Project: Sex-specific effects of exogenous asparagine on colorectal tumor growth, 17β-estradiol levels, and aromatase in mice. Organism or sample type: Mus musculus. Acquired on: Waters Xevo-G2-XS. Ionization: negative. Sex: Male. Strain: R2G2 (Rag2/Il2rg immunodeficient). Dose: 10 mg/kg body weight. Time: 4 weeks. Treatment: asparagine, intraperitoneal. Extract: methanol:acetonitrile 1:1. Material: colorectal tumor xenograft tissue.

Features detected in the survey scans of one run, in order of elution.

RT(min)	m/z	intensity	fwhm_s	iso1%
2.04	954.661	2.6e3	9	-
2.04	697.479	2.5e3	7	-
2.04	315.106	2.3e3	8	-
2.04	391.304	2.2e3	9	-
2.04	952.638	2.2e3	7	-
2.04	915.606	1.9e3	3	-
2.04	313.166	1.8e3	13	-
2.04	192.032	1.4e3	21	-
2.04	415.304	1.1e3	7	-
2.04	236.059	1.1e3	6	-
2.04	419.338	1.0e3	7	-
2.04	805.696	9.4e2	4	-
2.05	248.077	7.0e3	7	17
2.05	113.059	3.7e3	11	-
2.05	417.320	2.2e3	8	26
2.05	897.598	1.9e3	4	-
2.05	889.610	1.6e3	4	-
2.05	818.739	1.3e3	3	-
2.05	980.659	1.2e3	3	-
2.05	953.654	1.2e3	6	-
2.05	273.097	1.1e3	6	-
2.05	971.602	1.0e3	4	-
2.05	131.070	9.8e3	15	8
2.05	191.018	4.9e3	23	-
2.05	884.596	3.3e3	7	53
2.05	892.622	3.1e3	6	-
2.05	882.590	2.8e3	10	62
2.05	802.847	2.2e3	4	-
2.05	497.165	1.5e3	22	-
2.05	809.576	9.6e2	4	-
2.06	802.718	7.3e3	7	-
2.06	177.094	6.8e3	10	-
2.06	966.640	4.0e3	14	-
2.06	190.034	3.5e3	21	-
2.06	674.500	2.9e3	2	-
2.06	941.646	2.6e3	6	-
2.06	185.044	2.6e3	11	-
2.06	808.585	2.4e3	5	-
2.06	226.993	1.9e3	4	-
2.06	976.613	1.9e3	3	-
2.06	995.614	1.6e3	17	-
2.06	233.151	1.2e3	2	-
2.06	858.603	7.5e3	3	49
2.06	834.607	5.0e3	17	-
2.06	836.593	4.5e3	7	-
2.06	159.101	4.2e3	15	-
2.06	914.607	3.4e3	7	-
2.06	886.606	3.3e3	6	-
2.07	874.610	5.0e3	18	-
2.07	265.143	3.0e3	3	-
2.07	371.061	1.7e3	14	-
2.07	280.235	1.7e3	16	-
2.07	349.076	1.2e3	13	-
2.07	368.136	9.1e2	8	-
2.07	878.603	5.8e3	9	-
2.07	890.642	2.2e3	3	-
2.07	370.076	1.8e3	13	-
2.07	353.050	1.5e3	13	-
2.07	828.681	1.4e3	7	-
2.07	254.014	1.1e3	9	-
2.07	255.085	1.1e3	5	-
2.07	1006.600	8.7e2	3	-
2.08	248.080	7.8e3	3	27
2.08	173.007	7.6e3	20	-
2.08	910.579	6.1e3	10	-
2.08	283.263	4.6e3	26	-
2.08	888.607	2.7e3	4	-
2.08	697.471	2.4e3	2	-
2.08	952.648	2.1e3	7	-
2.08	975.617	1.9e3	7	-
2.08	972.581	1.6e3	4	-
2.08	825.551	1.4e3	4	-
2.08	509.284	1.1e3	10	-
2.08	1038.614	8.8e2	7	-
2.08	818.750	2.2e3	5	-
2.08	671.461	2.2e3	12	-
2.08	955.665	1.4e3	7	-
2.08	980.677	1.3e3	4	-
2.08	737.495	1.1e3	6	-
2.08	925.592	1.1e3	12	-
2.08	929.608	1.0e3	3	-
2.08	331.065	1.0e3	14	-
2.09	253.215	3.2e3	6	-
2.09	758.568	2.2e3	16	-
2.09	926.615	2.1e3	5	-
2.09	927.632	1.4e3	4	-
2.09	891.561	1.2e3	3	-
2.09	860.595	2.9e3	3	-
2.09	911.577	2.9e3	8	-
2.09	935.581	1.8e3	8	-
2.09	823.574	1.8e3	4	-
2.09	883.582	1.5e3	4	-
2.10	911.581	3.2e3	4	-
2.10	950.601	2.9e3	21	-
2.10	228.157	2.6e3	9	-
2.10	290.031	1.5e3	11	-
2.10	971.581	1.2e3	5	-
2.10	249.075	1.0e3	2	-
2.10	1022.617	9.1e2	4	-
2.10	142.997	4.4e3	18	-
2.10	804.864	3.7e3	7	-
2.10	879.613	2.7e3	3	-
2.10	908.575	2.3e3	3	-
2.10	808.580	2.2e3	3	-
2.10	881.604	1.6e3	5	-
2.10	776.696	1.6e3	7	-
2.10	923.595	1.5e3	5	-
2.10	734.530	1.3e3	16	-
2.10	930.681	1.1e3	3	-
2.10	287.077	1.0e3	2	-
2.10	805.694	9.2e2	5	-
2.11	144.010	2.5e3	10	-
2.11	903.606	1.7e3	12	-
2.11	996.602	1.6e3	2	-
2.11	757.570	1.4e3	4	-
2.11	605.403	1.1e3	14	-
2.11	731.549	1.0e3	3	-
2.11	351.112	8.9e2	8	-
2.11	188.001	3.8e3	8	20
2.11	906.574	2.1e3	4	-
2.11	811.566	1.7e3	3	-
2.11	996.615	1.7e3	8	-
2.11	967.641	1.6e3	3	-
2.11	731.567	1.2e3	5	-
2.11	110.023	1.0e3	10	-
2.11	969.613	9.4e2	3	-
2.12	912.599	4.6e3	8	59
2.12	930.568	3.9e3	18	-
2.12	972.598	1.6e3	3	-
2.12	226.010	1.4e3	15	-
2.12	993.611	1.1e3	4	-
2.12	902.605	3.0e3	13	-
2.12	908.557	2.3e3	11	71
2.12	990.646	1.2e3	2	-
2.13	815.558	3.7e3	2	-
2.13	947.579	2.8e3	12	-
2.13	900.587	2.8e3	3	-
2.13	877.596	2.1e3	9	-
2.13	782.594	1.9e3	5	-
2.13	348.093	9.2e2	5	-
2.13	931.569	2.5e3	14	-
2.13	781.584	2.2e3	12	-
2.13	823.566	1.7e3	3	-
2.13	467.312	1.4e3	12	-
2.13	986.624	1.2e3	4	-
2.14	248.080	5.7e3	3	-
2.14	884.586	3.0e3	2	-
2.14	960.603	2.5e3	5	-
2.14	201.075	2.5e3	3	-
2.14	203.090	2.4e3	12	-
2.14	959.598	1.7e3	12	-
2.14	919.562	1.4e3	4	-
2.14	99.007	1.0e3	19	-
2.14	215.070	8.9e2	6	-
2.15	834.596	4.2e3	3	-
2.15	944.579	1.3e3	3	-
2.15	737.491	1.0e3	2	-
2.15	1022.631	9.9e2	7	-
2.15	927.601	9.8e2	4	-
2.15	898.574	2.8e3	3	-
2.15	935.575	1.8e3	5	-
2.15	364.050	9.4e2	13	-
2.16	904.564	2.7e3	3	67
2.16	875.615	2.4e3	18	-
2.16	201.024	2.1e3	2	-
2.16	921.574	2.0e3	9	-
2.16	233.151	1.4e3	4	-
2.16	710.972	1.4e3	4	-
2.16	731.569	1.3e3	3	-
2.16	828.691	1.2e3	4	-
2.16	508.304	1.0e3	10	-
2.16	645.446	9.0e2	12	-
2.16	922.565	2.3e3	5	-
2.16	923.588	1.6e3	8	-
2.16	971.603	1.2e3	3	-
2.17	893.569	1.7e3	3	-
2.17	759.567	9.3e2	3	-
2.17	882.607	2.1e3	3	-
2.17	972.583	1.6e3	6	83
2.17	971.591	1.1e3	8	-
2.18	763.523	4.6e3	8	-
2.18	934.579	3.5e3	5	-
2.18	216.999	2.1e3	3	-
2.18	557.287	1.0e3	6	-
2.18	187.008	9.3e2	9	-
2.18	906.560	2.7e3	5	-
2.18	957.585	1.7e3	18	-
2.19	226.996	2.0e3	7	-
2.19	797.579	1.4e3	4	-
2.19	970.586	1.4e3	5	-
2.19	997.619	9.8e2	5	-
2.19	703.546	2.5e3	7	-
2.19	887.611	1.5e3	4	-
2.19	982.614	1.3e3	2	-
2.19	994.603	1.3e3	6	-
2.19	731.578	1.2e3	3	-
2.19	977.637	1.1e3	6	-
2.19	784.609	1.1e3	7	-
2.20	158.059	4.1e3	26	-
2.20	921.582	1.9e3	9	-
2.20	209.103	1.2e3	8	-
2.20	983.591	1.1e3	2	-
2.20	765.538	9.2e3	7	-
2.20	932.580	5.2e3	17	-
2.20	824.568	4.1e3	9	-
2.20	949.604	2.7e3	9	-
2.20	686.474	2.3e3	14	-
2.20	697.477	2.1e3	3	-
2.20	823.570	1.6e3	2	-
2.20	889.564	1.5e3	7	-
2.20	726.999	1.4e3	23	-
2.20	759.578	1.1e3	2	-
2.20	929.559	1.0e3	3	-
2.21	892.576	3.5e3	4	-
2.21	906.573	2.6e3	5	59
2.21	905.557	1.8e3	5	-
2.21	919.578	1.7e3	11	-
2.21	975.604	1.5e3	3	-
2.21	885.584	1.4e3	3	-
2.21	955.581	1.1e3	7	-
2.21	1038.621	9.0e2	4	-
2.21	819.708	9.0e2	2	-
2.21	941.575	2.2e3	5	-
2.21	993.600	1.2e3	2	-
2.21	990.610	9.0e2	4	-
2.22	933.582	3.4e3	21	-
2.22	900.593	2.9e3	11	57
2.22	253.215	2.5e3	5	-
2.22	201.024	2.4e3	2	21
2.22	966.572	2.1e3	2	-
2.22	917.583	1.6e3	6	-
2.22	287.112	1.5e3	5	-
2.22	951.602	1.4e3	3	81
2.22	205.158	1.0e3	2	-
2.22	897.574	1.7e3	4	-
2.22	687.478	1.2e3	9	-
2.22	925.580	1.1e3	3	-
2.22	986.623	1.1e3	7	-
2.22	969.614	1.1e3	3	-
2.22	249.078	9.3e2	5	-
2.23	904.600	2.7e3	5	-
2.23	984.614	1.2e3	9	-
2.23	860.586	3.9e3	5	63
2.23	935.572	1.8e3	7	-
2.23	903.595	1.6e3	3	-
2.23	962.603	1.4e3	4	-
2.24	697.470	2.0e3	8	-
2.24	928.601	1.5e3	6	-
2.24	224.023	1.3e3	4	-
2.24	215.073	1.0e3	7	-
2.24	898.569	3.3e3	3	67
2.24	964.561	3.2e3	5	68
2.24	918.574	2.5e3	19	-
2.24	875.589	2.2e3	4	-
2.24	924.592	1.6e3	5	66
2.24	506.292	1.5e3	2	-
2.24	997.609	1.2e3	6	-
2.24	911.593	1.2e3	3	-
2.24	992.617	9.7e2	5	-
2.25	942.567	3.7e3	11	-
2.25	798.541	2.7e3	5	53
2.25	926.606	1.7e3	2	-
2.25	698.972	1.2e3	13	-
2.25	999.626	1.0e3	7	-
2.25	713.990	1.0e3	16	-
2.25	227.200	9.7e2	15	-
2.25	990.631	9.1e2	4	-
2.26	942.575	4.0e3	3	-
2.26	849.597	3.3e3	37	-
2.26	966.583	2.4e3	5	73
2.26	963.574	1.4e3	4	-
2.26	994.598	1.4e3	2	-
2.26	997.622	1.3e3	5	-
2.26	929.565	1.1e3	2	-
2.26	250.094	1.0e3	7	-
2.26	988.638	8.8e2	6	-
2.26	862.599	4.3e3	10	44
2.26	885.600	1.5e3	3	-
2.26	809.619	1.3e3	3	-
2.26	945.601	1.1e3	4	-
2.26	979.589	9.2e2	5	-
2.27	834.576	7.6e3	3	-
2.27	939.563	3.6e3	5	-
2.27	257.077	3.0e3	5	-
2.27	937.561	2.4e3	5	-
2.27	920.587	2.3e3	8	-
2.27	329.232	1.6e3	20	-
2.27	970.603	1.5e3	8	-
2.27	983.607	1.2e3	6	-
2.27	296.099	1.1e3	5	-
2.27	1008.626	8.9e2	7	-
2.27	834.564	8.4e3	3	51
2.27	128.016	7.7e3	5	-
2.27	874.564	5.0e3	3	-
2.27	761.533	2.2e3	12	-
2.27	887.593	1.8e3	4	-
2.27	1006.611	1.1e3	11	-
2.28	876.576	9.6e3	5	50
2.28	940.557	5.3e3	8	63
2.28	888.582	2.9e3	5	-
2.28	943.572	2.0e3	5	-
2.28	205.159	1.4e3	10	-
2.28	905.593	1.3e3	2	-
2.28	973.611	1.3e3	7	-
2.28	998.608	1.2e3	13	-
2.28	364.036	1.2e3	3	-
2.28	462.297	1.2e3	15	-
2.28	437.286	1.1e3	9	-
2.28	1004.608	9.7e2	3	73
2.28	892.597	6.1e3	4	52
2.28	746.790	6.0e3	3	-
2.28	938.544	5.6e3	5	-
2.28	391.284	4.8e3	8	30
2.28	890.582	4.2e3	5	74
2.28	889.570	1.9e3	5	-
2.28	748.806	1.8e3	3	-
2.28	944.595	1.7e3	9	-
2.28	134.045	1.2e3	9	-
2.28	310.115	1.1e3	7	-
2.28	951.619	1.0e3	2	-
2.28	1001.632	9.6e2	5	-
2.28	305.245	8.9e2	8	-
2.28	464.311	8.9e2	10	-
2.29	736.525	4.2e3	10	64
2.29	894.609	3.7e3	7	54
2.29	902.588	1.8e3	2	-
2.29	233.151	1.7e3	15	-
2.29	980.602	1.5e3	2	89
2.29	909.581	1.3e3	9	-
2.29	241.071	1.0e3	3	-
2.29	1000.612	1.0e3	3	-
2.29	880.604	8.5e3	6	41
2.29	882.618	4.3e3	6	49
2.29	884.635	2.4e3	4	-
2.29	418.271	1.3e3	9	-
2.29	802.708	1.1e3	2	-
2.29	984.598	1.1e3	4	-
2.29	750.822	1.0e3	4	-
2.29	224.023	9.9e2	6	-
2.29	346.022	9.0e2	6	-
2.30	914.541	5.9e3	5	55
2.30	436.281	2.2e3	8	-
2.30	101.005	1.8e3	6	-
2.30	962.620	1.1e3	9	-
2.30	808.613	3.1e3	10	42
2.30	281.086	1.9e3	4	-
2.30	722.995	1.1e3	2	-
2.30	955.586	9.6e2	2	-
2.31	720.496	7.8e3	6	49
2.31	783.606	2.3e3	13	-
2.31	886.639	2.2e3	3	-
2.31	914.675	1.3e3	3	-
2.31	694.481	1.1e3	6	-
2.31	995.615	8.8e2	5	-
2.32	781.586	4.1e3	15	-
2.32	797.583	2.3e3	10	-
2.32	861.633	1.7e3	6	-
2.32	919.570	1.4e3	3	-
2.32	786.564	9.7e3	4	46
2.32	556.275	2.0e3	6	-
2.32	533.286	1.8e3	14	32
2.32	758.573	1.7e3	5	-
2.32	954.570	1.5e3	6	-
2.32	946.584	1.3e3	3	-
2.32	960.617	1.2e3	2	-
2.33	795.563	7.9e3	23	-
2.33	782.602	5.0e3	20	-
2.33	958.592	2.6e3	8	61
2.33	977.625	9.7e2	6	98
2.33	537.318	8.8e2	14	-
2.33	756.586	7.4e3	19	-
2.33	796.576	5.7e3	11	-
2.33	159.101	4.2e3	9	-
2.33	798.598	4.1e3	13	48
2.33	170.080	1.9e3	5	-
2.33	696.494	1.8e3	8	-
2.33	906.571	1.4e3	3	-
2.33	975.617	1.3e3	5	-
2.33	928.602	1.0e3	2	-
2.33	805.699	8.8e2	3	-
2.34	860.632	3.8e3	7	-
2.34	910.583	1.7e3	6	62
2.34	902.642	1.7e3	4	-
2.34	832.718	1.1e3	6	-
2.34	760.544	6.3e3	7	51
2.34	830.885	2.3e3	2	-
2.34	913.604	1.2e3	2	-
2.36	739.510	8.0e3	14	-
2.36	876.630	2.0e3	3	-
2.36	900.596	1.6e3	2	-
2.36	893.564	1.5e3	3	-
2.36	737.497	1.3e3	3	-
2.36	700.796	1.0e3	3	-
2.37	697.483	2.0e3	3	-
2.37	280.232	9.6e2	1	-
2.37	805.084	2.3e3	3	-
2.37	1059.613	8.9e2	7	-
2.38	818.880	3.4e3	3	-
2.38	890.554	1.9e3	3	-
2.38	732.571	1.0e3	3	-
